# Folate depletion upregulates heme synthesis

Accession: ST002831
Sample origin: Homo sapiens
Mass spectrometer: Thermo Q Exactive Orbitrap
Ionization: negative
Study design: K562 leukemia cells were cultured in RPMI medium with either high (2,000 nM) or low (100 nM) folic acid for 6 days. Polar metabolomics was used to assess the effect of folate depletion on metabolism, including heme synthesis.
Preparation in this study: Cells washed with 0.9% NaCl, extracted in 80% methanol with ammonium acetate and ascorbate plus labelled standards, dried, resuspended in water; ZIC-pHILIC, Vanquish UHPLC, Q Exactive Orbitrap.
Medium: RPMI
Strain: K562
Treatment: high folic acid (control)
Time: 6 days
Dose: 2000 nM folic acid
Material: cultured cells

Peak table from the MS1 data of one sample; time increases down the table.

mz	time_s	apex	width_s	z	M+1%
230.015	633	8.5e4	20	-	-
246.073	633	7.9e4	20	-	-
273.025	637	2.4e5	24	-	-
436.051	637	7.9e4	12	-	-
86.025	638	4.9e5	7	-	-
350.054	638	1.8e5	19	-	-
250.972	638	1.3e5	11	-	-
280.978	638	1.2e5	23	-	-
407.024	638	9.5e4	10	-	-
103.051	640	2.8e5	11	-	-
466.060	640	2.4e5	10	1	16
502.951	640	2.1e5	14	1	27
175.036	640	1.3e5	13	-	-
239.020	640	1.1e5	25	-	-
445.025	640	8.4e4	9	1	47
406.024	641	1.0e5	10	-	-
134.046	642	7.7e5	15	-	-
78.959	642	4.7e5	7	-	-
480.982	642	4.7e5	15	-	-
437.034	642	3.1e5	18	-	-
384.042	642	2.0e5	12	1	14
396.972	642	2.0e5	17	1	14
105.022	642	1.6e5	15	-	-
299.052	642	1.3e5	13	-	-
435.050	642	1.1e5	8	-	-
367.052	642	9.8e4	15	-	-
296.963	642	9.2e4	11	-	-
195.986	642	8.8e4	11	-	-
490.064	642	7.9e4	11	1	38
304.007	643	2.9e5	12	-	-
352.982	644	1.7e5	11	-	-
236.988	644	1.3e5	13	-	-
325.989	644	1.3e5	11	-	-
101.061	644	1.0e5	495	-	-
224.978	644	8.6e4	9	-	-
299.041	645	4.4e5	17	1	15
391.031	646	7.9e5	13	-	-
430.043	646	7.3e5	10	1	17
163.025	646	5.4e5	24	-	-
347.042	646	4.7e5	10	-	-
